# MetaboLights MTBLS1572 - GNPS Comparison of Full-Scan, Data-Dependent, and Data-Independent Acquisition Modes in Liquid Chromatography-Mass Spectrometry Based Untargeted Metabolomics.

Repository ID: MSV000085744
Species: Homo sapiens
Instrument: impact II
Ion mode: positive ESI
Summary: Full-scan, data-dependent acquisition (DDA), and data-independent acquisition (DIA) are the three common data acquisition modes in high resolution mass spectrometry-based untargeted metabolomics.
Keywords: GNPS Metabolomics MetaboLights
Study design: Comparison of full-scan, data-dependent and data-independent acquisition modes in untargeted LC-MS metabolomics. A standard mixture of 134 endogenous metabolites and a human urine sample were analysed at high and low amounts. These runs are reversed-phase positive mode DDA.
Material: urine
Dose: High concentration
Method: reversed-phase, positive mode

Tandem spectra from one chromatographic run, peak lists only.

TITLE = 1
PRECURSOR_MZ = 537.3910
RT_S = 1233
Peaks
(64.977, 4);
(537.397, 100)

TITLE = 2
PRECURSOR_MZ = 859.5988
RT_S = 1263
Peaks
(413.266, 88);
(414.270, 19);
(469.329, 100);
(470.333, 27);
(471.334, 5)

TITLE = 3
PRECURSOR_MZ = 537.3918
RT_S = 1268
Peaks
(73.047, 5);
(223.064, 23);
(225.042, 7);
(281.050, 10);
(282.278, 11);
(299.060, 13);
(469.329, 5);
(503.106, 6);
(537.395, 100)

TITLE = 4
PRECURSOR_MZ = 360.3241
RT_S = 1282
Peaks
(90.977, 10);
(360.323, 100)

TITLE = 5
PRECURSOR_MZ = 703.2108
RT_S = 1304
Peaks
(73.047, 46);
(149.044, 12);
(223.064, 55);
(225.042, 12);
(266.998, 13);
(281.051, 26);
(285.009, 24);
(297.083, 27);
(299.061, 34);
(341.019, 21);
(355.070, 98);
(356.070, 33);
(357.068, 25);
(359.028, 32);
(371.101, 100);
(372.101, 37);
(373.101, 24);
(429.090, 36);
(430.091, 15);
(445.120, 66);
(446.121, 29);
(447.118, 22)

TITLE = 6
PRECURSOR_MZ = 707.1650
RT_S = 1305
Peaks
(73.046, 2);
(149.044, 1);
(223.064, 2);
(224.066, 1);
(225.060, 1);
(281.053, 1);
(283.048, 1);
(301.059, 1);
(343.014, 1);
(355.067, 1);
(356.070, 1);
(357.068, 2);
(358.067, 1);
(371.100, 1);
(372.101, 1);
(373.099, 2);
(374.097, 1);
(432.085, 1);
(446.120, 1);
(447.119, 2);
(705.214, 1);
(707.168, 100)

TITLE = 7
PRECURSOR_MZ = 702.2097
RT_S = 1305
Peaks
(73.047, 52);
(91.057, 13);
(149.045, 16);
(223.063, 62);
(267.000, 15);
(281.050, 29);
(285.009, 18);
(297.082, 23);
(299.061, 27);
(341.018, 24);
(355.070, 100);
(356.070, 37);
(357.068, 19);
(359.028, 27);
(371.101, 97);
(372.102, 34);
(373.099, 19);
(429.090, 32);
(430.090, 14);
(445.120, 65);
(446.121, 23);
(447.118, 15)

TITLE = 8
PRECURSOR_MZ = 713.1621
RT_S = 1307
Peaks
(710.167, 60);
(711.166, 100);
(713.166, 13)

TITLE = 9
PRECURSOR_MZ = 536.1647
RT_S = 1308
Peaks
(73.047, 76);
(91.058, 17);
(147.066, 51);
(149.045, 75);
(167.056, 28);
(281.051, 87);
(282.051, 25);
(283.048, 12);
(299.061, 96);
(300.061, 24);
(301.060, 16);
(326.965, 12);
(344.977, 19);
(359.028, 12);
(415.037, 24);
(503.108, 100);
(504.109, 38);
(505.106, 28);
(519.141, 52);
(520.140, 24);
(521.140, 16);
(536.165, 38)

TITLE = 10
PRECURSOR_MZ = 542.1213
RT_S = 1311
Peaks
(73.047, 9);
(149.046, 6);
(151.041, 5);
(283.045, 6);
(301.060, 9);
(302.063, 6);
(507.107, 10);
(523.138, 6);
(540.166, 6);
(542.122, 100)

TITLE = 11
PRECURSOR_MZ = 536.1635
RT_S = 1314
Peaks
(73.047, 79);
(91.058, 22);
(147.066, 56);
(149.045, 88);
(167.056, 34);
(221.084, 12);
(281.051, 95);
(282.051, 23);
(283.049, 13);
(299.062, 100);
(300.062, 28);
(301.059, 13);
(326.966, 18);
(344.976, 18);
(415.037, 23);
(503.108, 98);
(504.108, 43);
(505.106, 29);
(519.140, 55);
(520.140, 30);
(521.139, 19);
(536.166, 37)

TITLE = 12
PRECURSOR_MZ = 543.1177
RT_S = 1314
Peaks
(64.977, 3);
(508.105, 3);
(541.122, 100);
(543.120, 40)

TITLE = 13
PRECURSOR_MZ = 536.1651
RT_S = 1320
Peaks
(73.047, 99);
(91.057, 22);
(147.066, 49);
(149.046, 81);
(167.056, 30);
(221.085, 14);
(281.051, 100);
(282.052, 22);
(283.050, 13);
(299.062, 96);
(300.062, 23);
(326.966, 15);
(344.976, 18);
(359.029, 12);
(415.038, 27);
(503.109, 84);
(504.110, 35);
(505.108, 25);
(519.140, 48);
(520.142, 19);
(521.138, 14);
(536.166, 32)

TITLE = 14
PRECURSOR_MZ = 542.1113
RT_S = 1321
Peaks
(73.047, 100);
(283.052, 51);
(301.058, 81);
(507.102, 77);
(523.135, 64)

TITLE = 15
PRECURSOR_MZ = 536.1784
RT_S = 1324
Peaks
(73.047, 89);
(91.057, 24);
(147.066, 41);
(149.045, 70);
(167.056, 30);
(221.083, 11);
(281.051, 80);
(282.051, 28);
(283.046, 17);
(299.061, 100);
(300.061, 33);
(301.060, 14);
(326.967, 15);
(344.976, 24);
(359.028, 11);
(415.037, 27);
(503.108, 77);
(504.108, 33);
(505.106, 23);
(519.139, 44);
(520.141, 19);
(521.136, 13)

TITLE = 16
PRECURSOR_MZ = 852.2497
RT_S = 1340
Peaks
(223.063, 36);
(299.061, 38);
(355.071, 100);
(356.070, 43);
(371.101, 73);
(372.099, 27);
(429.089, 36);
(430.090, 30);
(445.120, 45);
(850.249, 28)

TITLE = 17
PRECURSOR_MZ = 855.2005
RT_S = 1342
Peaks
(355.069, 3);
(356.072, 3);
(357.066, 3);
(371.101, 2);
(373.100, 2);
(852.255, 2);
(853.245, 2);
(855.204, 100)

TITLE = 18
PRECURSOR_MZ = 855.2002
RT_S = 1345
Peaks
(223.065, 1);
(355.068, 2);
(356.069, 2);
(357.067, 3);
(358.069, 1);
(371.100, 2);
(372.103, 2);
(373.102, 1);
(430.089, 1);
(431.087, 1);
(446.122, 1);
(447.120, 1);
(852.250, 3);
(853.247, 2);
(855.205, 100)

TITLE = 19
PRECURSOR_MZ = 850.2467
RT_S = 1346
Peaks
(73.047, 14);
(223.064, 23);
(281.051, 15);
(297.082, 12);
(299.062, 14);
(341.018, 17);
(355.070, 100);
(356.071, 27);
(357.068, 17);
(359.028, 19);
(371.102, 52);
(372.102, 22);
(373.099, 8);
(429.089, 24);
(430.089, 12);
(431.089, 8);
(445.120, 28);
(446.124, 11);
(519.136, 7);
(815.210, 7);
(816.219, 8);
(850.251, 23)

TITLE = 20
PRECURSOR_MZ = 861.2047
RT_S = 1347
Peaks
(858.204, 100);
(859.202, 71);
(861.201, 15)

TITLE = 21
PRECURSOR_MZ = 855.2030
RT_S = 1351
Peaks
(223.063, 2);
(281.050, 1);
(299.062, 1);
(342.020, 1);
(355.070, 4);
(356.070, 3);
(357.068, 4);
(358.066, 1);
(371.101, 2);
(372.103, 2);
(373.100, 2);
(374.102, 1);
(429.090, 1);
(430.092, 1);
(431.089, 2);
(445.120, 1);
(446.121, 1);
(447.121, 1);
(448.118, 1);
(852.249, 2);
(853.249, 2);
(855.205, 100)

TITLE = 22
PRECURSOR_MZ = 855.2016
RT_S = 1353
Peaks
(223.064, 2);
(299.062, 1);
(355.070, 6);
(356.071, 2);
(357.069, 4);
(358.069, 1);
(371.102, 3);
(372.104, 2);
(373.097, 2);
(431.085, 1);
(446.123, 2);
(447.119, 2);
(852.249, 3);
(853.248, 2);
(855.205, 100)

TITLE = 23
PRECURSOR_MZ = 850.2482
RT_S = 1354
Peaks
(73.047, 15);
(149.045, 10);
(223.065, 23);
(281.050, 14);
(297.082, 13);
(299.061, 18);
(341.017, 18);
(355.069, 100);
(356.071, 31);
(357.068, 19);
(359.028, 19);
(371.101, 69);
(372.102, 20);
(373.081, 8);
(373.097, 11);
(429.090, 26);
(430.091, 12);
(445.122, 33);
(446.123, 14);
(447.118, 10);
(815.206, 8);
(850.248, 33)

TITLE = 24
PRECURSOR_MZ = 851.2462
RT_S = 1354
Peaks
(73.047, 14);
(149.046, 8);
(223.063, 26);
(281.050, 13);
(297.081, 12);
(299.061, 13);
(341.018, 13);
(355.071, 100);
(356.071, 32);
(357.069, 19);
(359.029, 18);
(371.101, 66);
(372.101, 18);
(373.097, 16);
(429.089, 25);
(430.090, 12);
(445.121, 30);
(446.121, 13);
(447.118, 13);
(815.210, 8);
(816.211, 10);
(851.247, 28)

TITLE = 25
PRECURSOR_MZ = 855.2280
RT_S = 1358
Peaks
(355.072, 52);
(356.070, 59);
(357.070, 100);
(372.101, 47);
(373.099, 46);
(852.250, 55);
(853.248, 53)

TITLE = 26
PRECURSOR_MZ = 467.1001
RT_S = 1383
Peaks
(329.170, 5);
(467.102, 100)

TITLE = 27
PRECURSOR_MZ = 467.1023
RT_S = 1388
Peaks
(73.047, 8);
(329.173, 7);
(467.103, 100)

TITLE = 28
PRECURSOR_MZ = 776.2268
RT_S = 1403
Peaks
(73.047, 27);
(149.047, 12);
(223.064, 46);
(281.051, 21);
(285.008, 14);
(297.081, 17);
(299.062, 24);
(341.020, 19);
(355.069, 100);
(356.071, 36);
(357.067, 19);
(359.030, 27);
(360.028, 11);
(371.101, 92);
(372.103, 31);
(373.098, 18);
(429.088, 24);
(445.120, 44);
(446.120, 13);
(447.121, 11);
(503.106, 15);
(776.228, 25)

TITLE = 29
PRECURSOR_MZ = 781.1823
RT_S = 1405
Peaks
(73.047, 1);
(223.065, 2);
(225.061, 1);
(281.050, 1);
(299.061, 1);
(355.070, 2);
(356.071, 2);
(357.067, 3);
(361.027, 1);
(371.101, 1);
(372.103, 1);
(373.100, 2);
(374.100, 1);
(431.087, 1);
(432.087, 1);
(445.123, 1);
(446.121, 1);
(447.117, 1);
(505.103, 1);
(778.227, 2);
(779.233, 2);
(781.187, 100)

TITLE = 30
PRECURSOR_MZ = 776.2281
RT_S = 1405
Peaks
(73.047, 30);
(149.045, 13);
(223.063, 36);
(281.051, 24);
(297.083, 14);
(299.062, 22);
(341.018, 17);
(355.070, 100);
(356.070, 33);
(357.069, 16);
(359.029, 27);
(371.102, 81);
(372.103, 29);
(373.099, 13);
(429.091, 22);
(430.090, 10);
(445.120, 38);
(446.122, 18);
(447.118, 10);
(503.109, 13);
(519.138, 10);
(776.231, 22)

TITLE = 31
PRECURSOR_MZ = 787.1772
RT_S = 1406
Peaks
(784.184, 86);
(785.182, 100);
(787.179, 18)

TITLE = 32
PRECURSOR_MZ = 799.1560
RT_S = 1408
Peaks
(541.121, 6);
(797.163, 100);
(799.158, 62)

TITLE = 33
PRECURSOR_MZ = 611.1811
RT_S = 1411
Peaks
(73.047, 100);
(91.058, 31);
(147.065, 23);
(149.046, 35);
(167.055, 11);
(221.084, 41);
(239.096, 25);
(266.999, 21);
(281.050, 20);
(285.009, 32);
(286.008, 7);
(299.062, 25);
(300.061, 9);
(355.069, 94);
(356.070, 37);
(357.068, 29);
(371.103, 8);
(400.985, 12);
(415.035, 11);
(418.994, 13);
(577.132, 16);
(611.184, 90)

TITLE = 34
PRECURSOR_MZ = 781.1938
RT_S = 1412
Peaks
(73.047, 2);
(223.065, 1);
(355.069, 2);
(356.071, 2);
(357.067, 2);
(371.103, 1);
(372.101, 1);
(373.100, 1);
(447.118, 1);
(778.226, 1);
(779.229, 2);
(781.185, 100)

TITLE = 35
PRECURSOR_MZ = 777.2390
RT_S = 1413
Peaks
(73.047, 25);
(149.046, 22);
(167.054, 13);
(223.063, 40);
(281.051, 30);
(285.011, 22);
(297.083, 17);
(299.060, 36);
(341.018, 22);
(355.070, 100);
(356.071, 42);
(357.069, 27);
(359.029, 33);
(371.101, 97);
(372.103, 38);
(373.099, 20);
(429.088, 30);
(430.090, 16);
(445.120, 48);
(446.123, 27);
(447.118, 14);
(503.109, 18)

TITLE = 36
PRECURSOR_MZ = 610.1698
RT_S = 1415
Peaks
(73.047, 90);
(74.046, 7);
(91.058, 27);
(147.066, 14);
(149.045, 26);
(167.056, 11);
(221.084, 25);
(239.094, 22);
(240.098, 7);
(266.997, 15);
(281.050, 23);
(285.009, 21);
(299.061, 22);
(300.063, 7);
(355.070, 100);
(356.070, 37);
(357.067, 17);
(373.081, 8);
(400.986, 9);
(415.037, 9);
(418.995, 9);
(577.130, 10)

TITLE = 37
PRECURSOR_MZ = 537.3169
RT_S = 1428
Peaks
(90.977, 5);
(329.172, 6);
(469.330, 100);
(470.334, 31)

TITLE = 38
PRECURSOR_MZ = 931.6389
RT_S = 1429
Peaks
(469.332, 6);
(485.303, 100);
(486.306, 36);
(487.304, 13);
(488.306, 3)

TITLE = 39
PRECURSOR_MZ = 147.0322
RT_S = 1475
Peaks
(60.986, 9);
(62.929, 18);
(62.982, 8);
(64.927, 14);
(64.978, 11);
(78.997, 8);
(80.993, 13);
(82.988, 9);
(90.989, 4);
(92.984, 4);
(97.008, 4);
(99.004, 11);
(100.999, 13);
(106.005, 33);
(120.991, 3);
(121.967, 14);
(123.965, 10);
(124.015, 100);
(131.962, 4);
(133.960, 3);
(134.011, 4);
(142.026, 9)

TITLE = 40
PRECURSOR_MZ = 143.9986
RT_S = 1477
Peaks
(56.942, 11);
(60.987, 21);
(62.929, 77);
(62.982, 17);
(64.927, 20);
(64.978, 17);
(78.997, 17);
(80.993, 25);
(82.988, 19);
(90.988, 13);
(92.984, 8);
(97.008, 12);
(99.004, 26);
(100.999, 26);
(106.005, 34);
(120.991, 9);
(121.966, 37);
(122.020, 9);
(123.965, 11);
(124.015, 100);
(131.962, 9);
(142.026, 13)

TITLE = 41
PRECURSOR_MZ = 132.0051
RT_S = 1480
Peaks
(57.935, 60);
(59.930, 26);
(60.986, 13);
(62.929, 10);
(67.935, 9);
(78.998, 24);
(80.993, 20);
(84.959, 8);
(88.004, 49);
(89.002, 24);
(90.988, 8);
(97.010, 100);
(98.007, 37);
(99.004, 25);
(106.015, 45);
(107.013, 26);
(115.964, 23);
(116.972, 25);
(117.960, 10);
(118.968, 11);
(124.965, 7);
(126.968, 12)

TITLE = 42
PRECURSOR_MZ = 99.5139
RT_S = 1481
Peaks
(56.965, 100);
(57.935, 26);
(59.006, 3);
(59.930, 10);
(61.008, 6);
(65.965, 5);
(68.012, 2);
(70.012, 21);
(71.929, 2);
(72.937, 4);
(73.952, 2);
(74.939, 2);
(76.933, 2);
(77.016, 6);
(79.018, 42);
(87.001, 2);
(88.023, 85);
(92.948, 3);
(93.959, 2);
(97.010, 4);
(97.029, 20);
(98.009, 3)

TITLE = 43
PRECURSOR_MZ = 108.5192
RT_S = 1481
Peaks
(54.937, 5);
(55.934, 27);
(57.935, 100);
(59.930, 4);
(71.940, 7);
(72.937, 28);
(74.937, 4);
(74.997, 8);
(77.999, 14);
(78.999, 15);
(81.937, 3);
(82.997, 3);
(84.003, 6);
(86.006, 5);
(87.004, 82);
(88.004, 59);
(90.948, 10);
(96.010, 31);
(97.010, 84);
(99.948, 29);
(101.949, 7);
(106.015, 34)

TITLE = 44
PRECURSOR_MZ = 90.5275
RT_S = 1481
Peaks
(54.937, 3);
(55.934, 30);
(56.965, 6);
(57.935, 100);
(59.930, 42);
(60.930, 2);
(61.928, 8);
(71.029, 4);
(71.940, 5);
(72.937, 19);
(74.937, 3);
(74.997, 2);
(77.999, 3);
(78.998, 2);
(80.034, 3);
(81.937, 2);
(84.002, 3);
(86.018, 5);
(87.004, 11);
(88.004, 10);
(89.002, 4)

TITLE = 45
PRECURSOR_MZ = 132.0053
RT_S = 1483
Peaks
(56.965, 6);
(57.935, 66);
(59.930, 26);
(60.986, 7);
(61.927, 6);
(62.929, 7);
(78.999, 19);
(80.993, 13);
(84.960, 13);
(88.004, 68);
(89.002, 30);
(97.010, 100);
(98.008, 38);
(99.005, 15);
(101.948, 6);
(106.015, 50);
(107.013, 19);
(115.964, 27);
(116.972, 31);
(117.960, 15);
(118.968, 13);
(126.968, 11)

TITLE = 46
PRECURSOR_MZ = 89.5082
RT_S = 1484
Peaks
(53.939, 6);
(54.937, 3);
(55.934, 100);
(56.935, 4);
(56.965, 3);
(57.935, 28);
(59.930, 10);
(70.941, 4);
(71.941, 2);
(72.937, 69);
(74.937, 2);
(77.999, 7);
(81.937, 11);
(86.006, 2);
(86.018, 2);
(87.004, 42);
(88.004, 3)

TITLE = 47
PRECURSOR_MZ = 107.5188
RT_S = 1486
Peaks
(53.939, 2);
(55.934, 33);
(68.994, 2);
(70.942, 2);
(72.937, 33);
(77.001, 1);
(77.999, 20);
(81.937, 5);
(82.996, 3);
(84.003, 1);
(86.006, 7);
(87.004, 100);
(88.952, 1);
(90.948, 15);
(95.012, 3);
(96.010, 39);
(97.953, 3);
(99.948, 36);
(100.944, 4);
(105.015, 3)

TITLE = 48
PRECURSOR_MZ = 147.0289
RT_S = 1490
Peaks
(55.934, 6);
(60.986, 22);
(62.929, 7);
(62.982, 23);
(64.927, 8);
(64.978, 17);
(71.929, 6);
(72.937, 6);
(78.997, 21);
(80.993, 35);
(82.988, 23);
(88.992, 7);
(90.988, 12);
(92.984, 11);
(97.008, 15);
(99.004, 31);
(100.999, 29);
(104.009, 9);
(106.004, 40);
(122.020, 15);
(124.015, 100);
(142.026, 10)

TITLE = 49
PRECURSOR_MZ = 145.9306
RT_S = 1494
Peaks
(55.934, 6);
(60.986, 36);
(62.929, 6);
(62.982, 21);
(64.977, 17);
(78.997, 31);
(80.993, 46);
(82.988, 15);
(84.960, 5);
(88.993, 8);
(90.988, 15);
(92.984, 5);
(97.008, 14);
(99.004, 34);
(100.999, 26);
(104.009, 12);
(106.005, 44);
(120.990, 9);
(122.020, 25);
(124.016, 100);
(134.011, 6);
(142.026, 14)

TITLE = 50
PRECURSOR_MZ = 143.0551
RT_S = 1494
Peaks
(55.934, 37);
(56.942, 100);
(60.986, 6);
(62.930, 6);
(62.982, 6);
(67.935, 9);
(72.937, 23);
(74.952, 7);
(78.997, 12);
(80.992, 19);
(83.021, 10);
(84.960, 6);
(88.992, 5);
(90.947, 12);
(97.008, 6);
(97.969, 23);
(99.003, 10);
(104.009, 16);
(113.964, 10);
(118.943, 11);
(122.020, 20);
(136.953, 5)

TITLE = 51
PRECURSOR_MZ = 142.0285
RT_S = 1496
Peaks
(55.934, 27);
(56.942, 100);
(57.934, 5);
(60.987, 7);
(62.982, 5);
(67.935, 29);
(72.937, 16);
(78.997, 6);
(80.992, 12);
(83.021, 14);
(84.959, 10);
(90.947, 7);
(97.969, 22);
(99.003, 6);
(104.008, 9);
(113.963, 11);
(118.943, 9);
(122.020, 17)

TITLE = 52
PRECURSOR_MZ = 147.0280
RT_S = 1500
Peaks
(55.934, 6);
(56.942, 6);
(60.986, 16);
(62.982, 27);
(64.978, 17);
(72.936, 6);
(78.997, 22);
(80.993, 37);
(82.988, 22);
(88.992, 8);
(90.989, 9);
(97.008, 16);
(99.003, 33);
(100.999, 33);
(104.009, 10);
(106.004, 42);
(118.994, 5);
(120.991, 7);
(122.021, 12);
(124.015, 100);
(134.011, 9);
(142.027, 11)

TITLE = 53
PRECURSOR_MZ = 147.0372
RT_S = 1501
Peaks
(55.934, 5);
(60.987, 17);
(62.982, 18);
(64.978, 20);
(72.936, 8);
(78.997, 22);
(80.993, 32);
(82.988, 19);
(88.994, 5);
(90.988, 7);
(92.984, 7);
(97.008, 10);
(99.003, 33);
(100.999, 24);
(104.009, 8);
(106.005, 39);
(120.991, 4);
(122.020, 19);
(124.016, 100);
(134.010, 6);
(142.026, 10)

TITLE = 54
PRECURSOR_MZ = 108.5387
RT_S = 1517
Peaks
(55.934, 33);
(57.935, 10);
(72.937, 40);
(77.999, 17);
(81.937, 6);
(86.006, 5);
(86.018, 5);
(87.004, 100);
(88.004, 5);
(90.948, 23);
(96.010, 78);
(97.012, 8);
(99.948, 44);
(100.943, 5);
(105.015, 6)

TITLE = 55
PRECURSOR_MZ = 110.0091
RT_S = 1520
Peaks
(55.934, 40);
(56.965, 5);
(57.935, 9);
(72.937, 35);
(77.999, 16);
(81.938, 5);
(86.006, 5);
(86.018, 7);
(87.004, 100);
(88.005, 6);
(90.948, 23);
(96.010, 60);
(97.010, 8);
(99.948, 46);
(100.943, 7)

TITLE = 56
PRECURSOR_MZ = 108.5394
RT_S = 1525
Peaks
(55.934, 38);
(57.934, 8);
(72.937, 39);
(77.999, 5);
(81.938, 8);
(86.006, 6);
(87.004, 100);
(88.005, 6);
(90.948, 19);
(95.012, 6);
(96.010, 55);
(97.009, 7);
(99.948, 40);
(105.015, 8)

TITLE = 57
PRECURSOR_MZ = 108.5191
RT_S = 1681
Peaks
(55.934, 33);
(57.934, 11);
(72.937, 33);
(77.999, 10);
(81.938, 6);
(86.006, 5);
(87.004, 100);
(88.004, 8);
(90.948, 18);
(95.012, 5);
(96.010, 49);
(97.010, 14);
(97.953, 4);
(99.948, 36);
(100.944, 3);
(105.015, 7);
(106.016, 4)

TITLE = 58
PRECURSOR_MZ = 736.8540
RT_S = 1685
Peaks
(90.977, 62);
(158.965, 34);
(226.951, 100);
(227.955, 3);
(294.939, 8);
(362.926, 34);
(363.931, 2);
(430.914, 39);
(431.919, 2);
(498.901, 10);
(566.890, 10);
(634.874, 8);
(702.865, 10)

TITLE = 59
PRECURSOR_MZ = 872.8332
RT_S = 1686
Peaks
(90.977, 49);
(158.964, 26);
(226.951, 100);
(362.927, 25);
(430.911, 39);
(498.899, 12);
(566.889, 15);
(634.876, 11);
(702.864, 9);
(770.858, 5)
